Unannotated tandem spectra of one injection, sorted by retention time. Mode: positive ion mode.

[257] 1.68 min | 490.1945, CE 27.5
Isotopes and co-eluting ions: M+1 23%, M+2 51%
91.951 (100), 392.025 (30), 417.958 (30)

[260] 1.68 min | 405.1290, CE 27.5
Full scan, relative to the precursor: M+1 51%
51.943 (34), 64.007 (41), 91.948 (89), 91.954 (100), 235.153 (45), 310.865 (41), 311.898 (49)

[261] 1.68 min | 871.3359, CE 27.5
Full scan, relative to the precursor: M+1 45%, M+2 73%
89.060 (100), 91.952 (29), 133.086 (51), 278.728 (22), 762.418 (22), 871.338 (85)

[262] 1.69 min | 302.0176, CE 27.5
70.066 (2), 91.953 (3), 112.100 (9), 158.015 (3), 158.061 (7), 227.096 (4), 227.119 (100), 270.124 (95), 270.155 (4)

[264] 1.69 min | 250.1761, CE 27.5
91.951 (4), 119.136 (3), 209.055 (12), 232.023 (3), 250.179 (100)

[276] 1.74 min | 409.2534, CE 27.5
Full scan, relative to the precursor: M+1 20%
91.952 (1), 409.257 (100)

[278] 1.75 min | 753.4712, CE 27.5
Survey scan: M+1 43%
87.044 (7), 89.060 (23), 91.953 (6), 133.086 (12), 136.834 (7), 166.946 (7), 408.908 (8), 727.062 (7), 735.970 (7), 753.478 (100)

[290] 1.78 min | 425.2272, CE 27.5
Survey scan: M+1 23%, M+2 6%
52.027 (10), 54.075 (11), 91.952 (41), 215.170 (11), 425.232 (100)

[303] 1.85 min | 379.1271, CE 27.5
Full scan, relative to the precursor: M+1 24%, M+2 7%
91.952 (73), 200.776 (41), 232.223 (48), 309.171 (100)

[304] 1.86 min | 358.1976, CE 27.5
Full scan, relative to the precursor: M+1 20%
55.923 (19), 59.000 (21), 59.007 (18), 85.024 (20), 85.029 (100), 91.951 (45), 109.033 (22), 163.114 (23), 299.222 (46), 317.056 (43)

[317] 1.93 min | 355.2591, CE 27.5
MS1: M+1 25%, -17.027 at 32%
91.950 (6), 95.086 (6), 199.150 (4), 213.165 (8), 227.145 (5), 241.195 (4), 245.154 (4), 338.098 (4), 339.328 (4), 355.264 (100)

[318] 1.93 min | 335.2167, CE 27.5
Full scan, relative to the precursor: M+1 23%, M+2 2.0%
52.027 (1), 83.015 (1), 91.952 (1), 335.220 (100)

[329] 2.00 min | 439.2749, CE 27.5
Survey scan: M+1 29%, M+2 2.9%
219.175 (100), 221.111 (31), 439.279 (11)

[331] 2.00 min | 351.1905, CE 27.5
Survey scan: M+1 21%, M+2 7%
91.952 (100), 109.913 (50), 117.034 (44), 141.172 (52), 141.184 (46), 192.165 (49), 263.228 (46)

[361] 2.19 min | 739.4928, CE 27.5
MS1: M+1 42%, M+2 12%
89.060 (15), 91.950 (12), 111.904 (4), 133.087 (7), 241.828 (4), 353.229 (9), 409.256 (8), 666.393 (6), 739.499 (100)

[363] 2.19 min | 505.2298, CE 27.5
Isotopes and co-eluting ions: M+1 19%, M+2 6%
83.049 (25), 91.952 (62), 146.983 (68), 312.814 (30), 381.243 (35), 391.256 (32), 505.236 (100)

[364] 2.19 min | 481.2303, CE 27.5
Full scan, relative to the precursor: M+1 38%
91.951 (94), 92.073 (29), 104.107 (72), 146.982 (99), 160.977 (26), 184.074 (100), 402.333 (28), 481.237 (82)

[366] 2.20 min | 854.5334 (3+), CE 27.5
177.112 (97), 212.450 (56), 216.410 (81), 226.950 (58), 309.279 (100), 508.521 (87)

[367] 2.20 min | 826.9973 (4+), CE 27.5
230.342 (53), 233.793 (52), 281.249 (54), 309.281 (100), 344.204 (46), 517.967 (56), 547.505 (65), 557.536 (60), 801.029 (79), 1789.413 (84)

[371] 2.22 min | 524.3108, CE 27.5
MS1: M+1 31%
86.097 (81), 91.949 (35), 91.955 (36), 109.948 (19), 125.000 (28), 181.027 (32), 184.075 (38), 387.088 (26), 470.333 (21), 524.314 (100)

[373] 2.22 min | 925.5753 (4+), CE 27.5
253.898 (52), 309.279 (100), 324.958 (56), 359.205 (52), 373.208 (54), 1759.805 (81), 1981.602 (77)

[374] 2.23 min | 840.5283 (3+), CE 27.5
212.277 (28), 309.280 (100), 345.730 (33), 414.403 (34), 641.781 (41), 963.167 (44), 1649.964 (51)

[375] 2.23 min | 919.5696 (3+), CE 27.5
264.272 (58), 281.247 (66), 309.282 (84), 380.197 (58), 509.271 (100), 531.094 (81), 673.976 (76), 796.648 (82), 1430.431 (93), 1930.267 (87)

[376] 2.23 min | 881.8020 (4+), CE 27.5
277.319 (43), 309.278 (69), 432.927 (58), 509.046 (56), 736.619 (69), 2251.725 (100), 3069.664 (78)

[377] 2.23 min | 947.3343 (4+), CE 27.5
309.278 (100), 310.279 (67), 384.825 (59), 494.859 (77), 574.563 (74), 1588.934 (96)

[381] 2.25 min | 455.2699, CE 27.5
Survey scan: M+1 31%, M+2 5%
120.081 (24), 219.175 (100), 237.106 (17), 455.274 (9)

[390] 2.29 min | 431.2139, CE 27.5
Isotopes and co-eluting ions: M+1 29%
69.095 (10), 91.950 (55), 146.983 (42), 244.302 (12), 285.243 (40), 407.997 (13), 431.218 (100)

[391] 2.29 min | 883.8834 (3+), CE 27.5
277.446 (68), 307.263 (76), 309.281 (100), 354.988 (70), 392.293 (67), 528.737 (82), 731.054 (77), 1334.376 (90), 1466.629 (84), 1650.172 (98)

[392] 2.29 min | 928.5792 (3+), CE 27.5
239.150 (49), 293.858 (57), 307.265 (100), 309.280 (91), 348.597 (60), 524.166 (66), 641.595 (61), 884.830 (70), 1176.532 (73), 1220.208 (80)

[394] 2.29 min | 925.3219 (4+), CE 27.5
263.930 (40), 309.278 (100), 508.983 (50), 509.049 (63), 932.966 (52), 2380.250 (57), 2585.062 (61)

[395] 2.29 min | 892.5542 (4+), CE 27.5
296.706 (39), 307.263 (42), 309.280 (100), 328.749 (35), 440.074 (43), 1071.968 (52), 1178.186 (61), 1982.299 (61)

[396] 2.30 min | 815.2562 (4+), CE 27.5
307.261 (48), 309.280 (100), 515.550 (57), 524.954 (51), 752.158 (59), 1054.004 (71), 1225.068 (66), 1475.458 (60), 1628.277 (63), 2059.193 (70)

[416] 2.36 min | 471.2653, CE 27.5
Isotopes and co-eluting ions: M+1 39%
91.953 (44), 135.069 (78), 136.076 (50), 233.076 (51), 235.090 (69), 251.086 (99), 252.093 (100), 341.133 (33), 397.195 (87), 415.207 (29)

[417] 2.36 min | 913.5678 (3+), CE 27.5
190.195 (17), 199.098 (20), 262.741 (22), 283.174 (29), 307.264 (60), 309.279 (65), 354.377 (24), 568.343 (100), 691.896 (33)

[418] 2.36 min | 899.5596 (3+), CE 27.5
235.430 (17), 241.174 (27), 283.176 (22), 295.020 (22), 307.265 (36), 309.280 (100), 310.285 (24), 458.590 (23), 784.521 (28), 2169.278 (34)

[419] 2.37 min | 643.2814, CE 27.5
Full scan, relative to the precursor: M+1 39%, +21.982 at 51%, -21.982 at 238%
80.892 (19), 91.952 (90), 99.871 (18), 176.993 (31), 265.009 (39), 283.020 (100), 295.109 (23), 463.227 (100), 481.238 (22), 643.280 (55)

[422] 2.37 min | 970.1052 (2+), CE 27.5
177.112 (42), 219.697 (26), 309.280 (100), 1254.467 (40)

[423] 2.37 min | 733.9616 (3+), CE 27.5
157.783 (35), 177.112 (85), 185.150 (48), 232.387 (43), 307.264 (55), 309.281 (100), 904.109 (70), 920.204 (60), 1398.977 (88)

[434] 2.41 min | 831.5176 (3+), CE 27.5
177.113 (71), 186.488 (36), 210.995 (35), 281.248 (100), 309.279 (100), 413.379 (53), 477.095 (53), 633.170 (49), 2188.920 (73), 2479.250 (64)

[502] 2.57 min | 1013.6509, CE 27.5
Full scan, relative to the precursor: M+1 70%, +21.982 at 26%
86.097 (5), 89.060 (3), 91.951 (4), 104.107 (62), 133.086 (2), 184.074 (100), 476.315 (6), 494.326 (25), 502.330 (5), 520.342 (21)

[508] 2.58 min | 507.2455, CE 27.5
73.999 (6), 91.950 (20), 141.849 (8), 146.982 (60), 467.023 (6), 507.250 (100)

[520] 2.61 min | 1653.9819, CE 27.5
348.831 (22), 483.245 (33), 485.610 (25), 507.249 (100), 508.255 (44), 531.252 (35), 566.325 (41), 792.033 (24), 1014.970 (31), 1300.263 (25)

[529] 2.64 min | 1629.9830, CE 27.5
483.249 (87), 484.250 (15), 507.250 (100), 508.256 (38), 542.325 (62), 543.326 (25), 566.323 (58), 567.331 (19), 1169.173 (17), 1624.039 (14)

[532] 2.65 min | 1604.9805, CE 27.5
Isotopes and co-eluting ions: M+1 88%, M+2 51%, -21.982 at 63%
146.982 (5), 380.910 (2), 483.250 (100), 507.249 (52), 507.317 (3), 542.323 (72), 566.322 (34), 566.404 (3), 1164.803 (3), 1175.493 (3)

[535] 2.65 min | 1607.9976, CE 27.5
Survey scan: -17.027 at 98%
184.074 (91), 483.250 (100), 484.255 (50), 507.250 (42), 508.255 (28), 542.323 (53), 543.328 (49), 544.337 (85), 566.323 (29), 568.336 (30)

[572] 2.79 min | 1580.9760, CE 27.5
125.496 (4), 126.978 (4), 146.982 (7), 150.301 (4), 167.274 (5), 257.414 (5), 483.249 (100), 542.322 (60), 668.760 (7), 1181.507 (9)

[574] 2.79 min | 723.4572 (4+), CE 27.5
221.140 (5), 283.178 (9), 283.266 (15), 309.279 (100), 310.285 (15), 327.201 (6), 458.037 (6), 486.979 (5), 1763.979 (7), 2399.189 (7)

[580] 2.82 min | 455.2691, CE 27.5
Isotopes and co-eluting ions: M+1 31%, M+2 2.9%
85.052 (26), 120.081 (30), 146.060 (17), 152.053 (19), 189.103 (11), 203.118 (55), 235.091 (83), 236.098 (76), 399.211 (100), 455.271 (6)

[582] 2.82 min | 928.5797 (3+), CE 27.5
199.097 (4), 239.149 (6), 283.176 (8), 283.264 (3), 309.280 (100), 310.283 (16), 327.202 (6), 371.228 (5), 415.256 (5), 419.229 (3)

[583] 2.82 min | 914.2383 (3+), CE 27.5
221.138 (5), 239.150 (7), 243.122 (4), 283.175 (9), 307.265 (7), 309.280 (100), 310.282 (18), 327.200 (9), 371.230 (6), 419.229 (5)

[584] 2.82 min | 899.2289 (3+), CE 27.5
221.139 (4), 239.151 (6), 283.177 (7), 283.265 (4), 309.280 (100), 310.283 (15), 327.204 (5), 371.230 (5), 375.205 (4), 415.257 (4)

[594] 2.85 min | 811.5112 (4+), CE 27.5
239.149 (6), 283.175 (11), 283.265 (6), 309.279 (100), 310.284 (18), 327.203 (6), 331.176 (4), 371.228 (6), 415.255 (6), 507.279 (4)

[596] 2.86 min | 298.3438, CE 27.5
74.097 (1), 81.001 (1), 91.953 (2), 172.812 (1), 239.200 (1), 298.348 (100)

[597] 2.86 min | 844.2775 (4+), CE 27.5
239.151 (5), 283.175 (7), 309.280 (100), 310.284 (12), 320.035 (5), 327.204 (6), 329.625 (4), 354.181 (5), 419.227 (6), 1425.013 (7)

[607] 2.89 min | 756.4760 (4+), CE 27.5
221.139 (5), 239.149 (6), 283.175 (7), 283.265 (5), 309.279 (100), 310.283 (20), 327.203 (5), 371.230 (5), 375.203 (5), 2303.222 (4)

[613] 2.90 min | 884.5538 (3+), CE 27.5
239.150 (5), 283.177 (8), 309.280 (100), 310.283 (16), 327.203 (7), 371.230 (5), 375.202 (4), 415.256 (4), 463.256 (4), 518.321 (4)

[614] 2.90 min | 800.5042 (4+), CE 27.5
221.139 (7), 239.150 (5), 283.176 (8), 309.280 (100), 310.283 (20), 327.202 (4), 371.230 (4), 415.251 (5), 507.277 (5), 1472.396 (4)

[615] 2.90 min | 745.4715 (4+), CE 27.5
221.140 (4), 239.151 (4), 283.176 (8), 283.264 (11), 309.280 (100), 310.283 (21), 327.204 (7), 331.177 (4), 415.260 (4), 580.434 (4)

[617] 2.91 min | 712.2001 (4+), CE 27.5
199.097 (5), 243.125 (6), 283.264 (15), 307.265 (12), 309.279 (100), 310.283 (14), 403.735 (7), 655.958 (8), 1430.339 (8), 1814.443 (9)

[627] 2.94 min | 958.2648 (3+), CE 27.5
221.139 (4), 239.149 (4), 283.176 (6), 307.263 (9), 309.280 (100), 310.283 (16), 327.203 (5), 371.230 (4), 375.203 (4), 419.229 (4)

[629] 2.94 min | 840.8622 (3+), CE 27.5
177.113 (18), 184.074 (5), 199.097 (4), 239.149 (5), 283.176 (8), 283.264 (5), 309.280 (100), 310.283 (17), 327.203 (6), 371.228 (4)

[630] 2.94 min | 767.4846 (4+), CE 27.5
221.139 (6), 239.151 (5), 243.123 (5), 283.176 (7), 283.265 (4), 309.280 (100), 310.283 (19), 327.203 (6), 371.230 (5), 415.255 (5)

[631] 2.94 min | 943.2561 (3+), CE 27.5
221.139 (3), 239.150 (4), 283.177 (6), 309.280 (100), 310.283 (10), 327.202 (7), 371.229 (5), 415.256 (3), 419.230 (3), 507.280 (5)

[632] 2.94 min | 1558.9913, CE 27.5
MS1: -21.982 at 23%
146.982 (41), 313.275 (19), 459.251 (100), 460.253 (24), 509.265 (49), 510.268 (20), 518.323 (94), 519.328 (30), 568.344 (20), 1295.911 (11)

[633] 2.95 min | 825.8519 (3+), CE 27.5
175.097 (5), 177.113 (19), 239.150 (9), 283.176 (6), 283.264 (7), 307.265 (8), 309.280 (100), 310.283 (16), 327.203 (6), 331.177 (5)

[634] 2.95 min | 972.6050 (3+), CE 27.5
221.139 (4), 239.150 (4), 283.176 (5), 309.280 (100), 310.283 (24), 327.202 (4), 371.227 (4), 463.251 (3), 914.200 (3), 2375.850 (3)

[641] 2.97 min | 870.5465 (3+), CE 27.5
221.139 (4), 239.149 (6), 283.176 (8), 283.264 (4), 307.265 (7), 309.280 (100), 310.283 (21), 327.202 (6), 331.176 (4), 371.229 (6)

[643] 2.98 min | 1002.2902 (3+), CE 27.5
307.265 (10), 309.280 (100), 310.283 (16), 371.229 (5), 419.232 (4), 506.365 (11), 518.319 (5), 1834.326 (5), 1968.950 (5), 2373.525 (5)

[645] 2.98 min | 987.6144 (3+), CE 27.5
221.140 (3), 239.150 (6), 244.334 (2), 309.280 (100), 310.285 (15), 327.202 (6), 419.229 (4), 463.257 (4), 507.284 (5), 1039.948 (4)

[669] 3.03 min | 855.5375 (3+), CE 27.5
177.113 (17), 239.149 (6), 283.176 (8), 283.263 (4), 287.150 (4), 309.280 (100), 310.283 (18), 327.203 (5), 371.230 (3), 375.203 (4)

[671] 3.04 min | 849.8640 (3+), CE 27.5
177.113 (18), 195.124 (5), 199.097 (4), 239.149 (6), 283.176 (8), 309.280 (100), 310.283 (20), 327.201 (7), 331.175 (4), 375.202 (4)

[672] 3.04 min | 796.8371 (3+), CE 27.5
177.113 (20), 195.122 (4), 221.138 (4), 239.150 (6), 243.123 (5), 283.175 (9), 283.264 (8), 309.279 (100), 310.284 (24), 327.202 (5)

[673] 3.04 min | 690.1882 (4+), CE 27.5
243.419 (12), 270.514 (12), 275.832 (11), 283.264 (18), 309.279 (100), 474.061 (12), 510.388 (25), 812.810 (14), 897.314 (13), 1238.553 (14)

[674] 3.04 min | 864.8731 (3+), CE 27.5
195.124 (4), 239.150 (7), 283.176 (6), 309.280 (100), 309.315 (5), 310.283 (23), 327.203 (8), 331.179 (4), 628.043 (4), 1963.252 (4)

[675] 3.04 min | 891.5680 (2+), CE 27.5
133.086 (100), 177.112 (29), 239.149 (11), 283.264 (56), 284.267 (19), 307.264 (79), 309.279 (18), 310.283 (10), 463.257 (12), 676.486 (11)

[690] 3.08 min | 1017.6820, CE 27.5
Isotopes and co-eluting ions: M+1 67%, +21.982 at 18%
86.097 (3), 104.107 (24), 184.074 (100), 478.330 (4), 496.341 (16), 522.356 (5)

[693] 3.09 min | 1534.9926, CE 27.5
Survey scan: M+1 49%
146.982 (22), 339.292 (10), 459.250 (88), 460.249 (12), 465.955 (6), 485.265 (47), 510.353 (8), 518.323 (100), 544.338 (54), 1332.162 (8)

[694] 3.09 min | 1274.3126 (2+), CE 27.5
309.280 (32), 459.249 (68), 485.266 (20), 518.322 (100), 519.334 (4), 544.340 (24), 589.942 (3), 1013.668 (6), 2295.665 (6), 2505.588 (5)

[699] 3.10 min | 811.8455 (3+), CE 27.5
177.113 (17), 221.139 (5), 243.124 (5), 283.176 (7), 283.264 (8), 287.151 (5), 309.279 (100), 310.283 (25), 327.202 (5), 375.204 (4)

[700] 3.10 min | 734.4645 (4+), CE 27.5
239.150 (6), 247.246 (5), 269.403 (4), 283.263 (4), 309.279 (100), 309.620 (5), 310.283 (25), 375.202 (6), 415.256 (5), 1132.691 (7)

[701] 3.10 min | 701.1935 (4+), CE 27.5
208.007 (14), 309.280 (100), 310.285 (22), 331.674 (14), 379.822 (15), 479.136 (17), 655.272 (17), 1302.019 (21), 1795.377 (20), 1797.331 (21)

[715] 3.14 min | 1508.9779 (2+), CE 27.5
459.249 (54), 510.357 (5), 518.323 (100), 1013.656 (14)

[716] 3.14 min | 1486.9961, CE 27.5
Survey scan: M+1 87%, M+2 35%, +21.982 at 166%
104.107 (62), 184.074 (67), 478.330 (18), 496.341 (100), 510.357 (2), 991.659 (2)

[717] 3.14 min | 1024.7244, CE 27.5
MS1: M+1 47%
86.097 (5), 91.953 (2), 104.107 (46), 184.074 (100), 478.330 (6), 496.341 (24), 511.390 (3), 529.401 (14)

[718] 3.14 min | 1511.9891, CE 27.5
104.107 (100), 105.111 (17), 184.073 (10), 459.249 (49), 460.252 (35), 461.255 (15), 496.342 (6), 518.324 (44), 519.328 (33), 520.328 (18)

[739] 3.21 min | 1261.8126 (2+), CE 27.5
459.249 (79), 460.254 (11), 510.354 (3), 510.575 (2), 518.323 (100), 519.326 (19), 956.825 (3), 986.617 (3), 1013.658 (10)

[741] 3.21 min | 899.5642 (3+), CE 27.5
221.139 (3), 239.150 (5), 283.176 (4), 287.150 (3), 309.279 (100), 310.282 (19), 327.201 (3), 371.228 (5), 375.204 (3), 415.255 (3)

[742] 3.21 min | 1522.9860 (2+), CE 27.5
459.249 (58), 460.252 (14), 485.267 (12), 510.357 (5), 518.323 (100), 519.324 (22), 544.343 (17), 1013.645 (6), 1014.664 (6), 2188.887 (5)

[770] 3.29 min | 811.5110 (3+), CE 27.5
175.097 (4), 177.113 (11), 239.150 (4), 283.175 (6), 309.280 (100), 310.283 (23), 327.202 (4), 371.232 (4), 375.202 (4), 419.231 (4)

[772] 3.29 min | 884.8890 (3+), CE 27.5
239.149 (4), 283.176 (6), 309.279 (100), 309.315 (5), 310.283 (19), 327.202 (4), 331.174 (3), 371.229 (3), 1013.177 (3), 1418.100 (3)

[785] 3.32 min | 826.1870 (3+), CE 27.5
175.097 (4), 177.113 (17), 199.097 (4), 239.149 (6), 283.176 (8), 307.264 (5), 309.279 (100), 310.283 (16), 327.204 (4), 1663.924 (3)

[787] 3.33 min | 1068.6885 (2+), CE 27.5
184.074 (42), 309.279 (82), 485.266 (94), 486.268 (100), 487.271 (98), 488.277 (26), 544.339 (70), 545.343 (84), 546.347 (94), 547.352 (41)

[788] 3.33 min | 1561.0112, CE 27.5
217.731 (6), 459.249 (45), 466.098 (8), 477.530 (8), 485.265 (94), 518.322 (47), 520.985 (8), 544.338 (100), 585.109 (8), 688.031 (7)

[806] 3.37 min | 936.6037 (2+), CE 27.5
131.071 (3), 133.086 (40), 137.060 (4), 155.071 (3), 177.113 (15), 199.099 (3), 221.139 (3), 283.178 (3), 309.280 (100), 310.283 (21)

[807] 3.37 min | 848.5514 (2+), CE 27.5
131.071 (8), 133.086 (81), 155.071 (7), 177.113 (29), 239.150 (6), 283.176 (5), 283.266 (6), 287.151 (5), 309.280 (100), 310.283 (19)

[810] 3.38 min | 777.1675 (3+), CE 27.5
175.097 (4), 177.112 (15), 243.122 (5), 309.280 (100), 310.284 (15), 327.203 (6), 687.987 (5), 1029.583 (6), 1077.578 (6), 1601.863 (6)

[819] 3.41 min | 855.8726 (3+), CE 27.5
177.113 (15), 214.450 (7), 246.930 (8), 307.913 (8), 309.280 (100), 310.283 (22), 339.392 (8), 1012.985 (13), 1077.223 (10), 1500.228 (13)

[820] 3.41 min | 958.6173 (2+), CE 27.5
133.086 (37), 155.070 (3), 177.113 (11), 221.139 (3), 309.280 (100), 310.282 (19), 327.203 (2), 419.226 (2)

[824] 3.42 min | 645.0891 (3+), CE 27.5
133.086 (42), 155.070 (4), 175.098 (5), 177.112 (13), 239.150 (5), 283.264 (13), 286.440 (4), 309.280 (100), 310.284 (9), 327.203 (4)

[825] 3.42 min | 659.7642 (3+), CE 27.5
177.113 (15), 221.139 (4), 239.149 (4), 283.175 (3), 283.265 (5), 309.280 (100), 310.283 (9), 371.229 (4), 415.254 (3), 463.255 (3)

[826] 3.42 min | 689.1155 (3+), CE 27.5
175.097 (3), 177.113 (15), 221.140 (2), 283.177 (4), 309.280 (100), 310.283 (19), 327.203 (3), 331.178 (2), 371.229 (2), 415.258 (4)

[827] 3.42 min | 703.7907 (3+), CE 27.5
155.070 (2), 175.096 (3), 177.113 (15), 195.124 (3), 221.139 (3), 239.149 (3), 283.176 (3), 309.280 (100), 310.283 (20), 327.202 (3)

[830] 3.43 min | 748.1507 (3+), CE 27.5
177.113 (13), 195.123 (3), 221.139 (4), 283.264 (7), 309.280 (100), 310.284 (20), 327.203 (4), 415.254 (4), 544.341 (3), 1719.958 (3)

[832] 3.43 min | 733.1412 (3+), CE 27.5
155.070 (2), 175.096 (2), 177.113 (14), 221.139 (3), 283.176 (4), 309.280 (100), 310.283 (22), 327.205 (2), 371.228 (3), 2067.743 (2)

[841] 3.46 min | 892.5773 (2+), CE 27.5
131.070 (3), 133.086 (34), 137.059 (3), 177.113 (10), 239.149 (2), 287.149 (2), 309.279 (100), 310.283 (4), 327.202 (4), 375.202 (2)

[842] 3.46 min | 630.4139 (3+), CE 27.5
133.086 (47), 175.097 (7), 177.112 (17), 283.265 (16), 309.280 (100), 310.283 (13), 1229.200 (10), 1289.392 (7), 1418.074 (9), 1676.039 (8)

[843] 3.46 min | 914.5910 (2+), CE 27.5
131.070 (3), 133.086 (34), 137.060 (3), 155.070 (2), 177.113 (11), 283.175 (2), 309.279 (100), 310.283 (17), 327.202 (3), 419.230 (2)

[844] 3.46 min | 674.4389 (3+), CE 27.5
155.070 (3), 175.096 (3), 177.113 (15), 184.074 (4), 239.149 (4), 283.176 (3), 309.280 (100), 310.283 (14), 327.202 (4), 371.228 (3)

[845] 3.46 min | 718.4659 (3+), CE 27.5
155.070 (3), 175.097 (4), 177.113 (15), 221.140 (3), 239.150 (3), 283.175 (5), 309.279 (100), 310.283 (19), 327.201 (3), 778.093 (2)

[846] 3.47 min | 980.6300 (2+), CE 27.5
137.059 (2), 177.113 (12), 309.279 (100), 310.283 (16), 327.203 (2), 375.204 (3), 463.256 (3), 1210.670 (2), 1265.855 (3), 1378.497 (3)

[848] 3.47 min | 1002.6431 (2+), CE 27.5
143.426 (3), 145.551 (3), 177.112 (10), 217.722 (4), 231.235 (4), 309.279 (100), 377.124 (5), 403.874 (5), 2004.133 (7)

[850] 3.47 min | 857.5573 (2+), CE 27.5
133.086 (23), 177.113 (6), 222.395 (4), 264.545 (4), 283.264 (100), 283.293 (8), 284.266 (4), 296.874 (4), 329.575 (4), 1514.881 (6)

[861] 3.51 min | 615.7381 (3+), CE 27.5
133.085 (28), 177.112 (10), 224.341 (6), 283.264 (9), 309.279 (72), 441.873 (8), 498.156 (9), 557.164 (100), 657.206 (25), 1438.109 (9)

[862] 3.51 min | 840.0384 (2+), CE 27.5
131.070 (6), 133.086 (49), 137.060 (4), 155.070 (5), 175.096 (5), 177.113 (19), 283.176 (4), 309.280 (100), 310.283 (24), 1278.141 (4)

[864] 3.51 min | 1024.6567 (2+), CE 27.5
151.890 (8), 177.112 (14), 204.625 (9), 244.088 (11), 260.479 (11), 309.279 (100), 328.256 (12), 621.941 (15), 902.152 (16), 1674.549 (18)

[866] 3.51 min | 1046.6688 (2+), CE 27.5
176.723 (16), 216.308 (19), 235.520 (18), 239.319 (18), 309.280 (100), 312.674 (24), 339.183 (20), 399.314 (23), 535.546 (24), 856.556 (23)

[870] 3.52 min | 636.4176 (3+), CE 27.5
143.411 (4), 168.103 (4), 184.074 (100), 283.264 (8), 295.165 (5), 636.421 (10), 1378.226 (8), 1562.871 (7)

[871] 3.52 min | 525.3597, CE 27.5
91.949 (17), 91.954 (16), 104.107 (100), 105.111 (47), 184.074 (86), 185.077 (38), 186.078 (58), 412.976 (10), 507.355 (12), 525.363 (16)

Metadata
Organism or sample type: Mus musculus
MS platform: Thermo Q Exactive Orbitrap
This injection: treatment: vehicle; material: blood plasma; medium: control diet; diet: ctrl
Project: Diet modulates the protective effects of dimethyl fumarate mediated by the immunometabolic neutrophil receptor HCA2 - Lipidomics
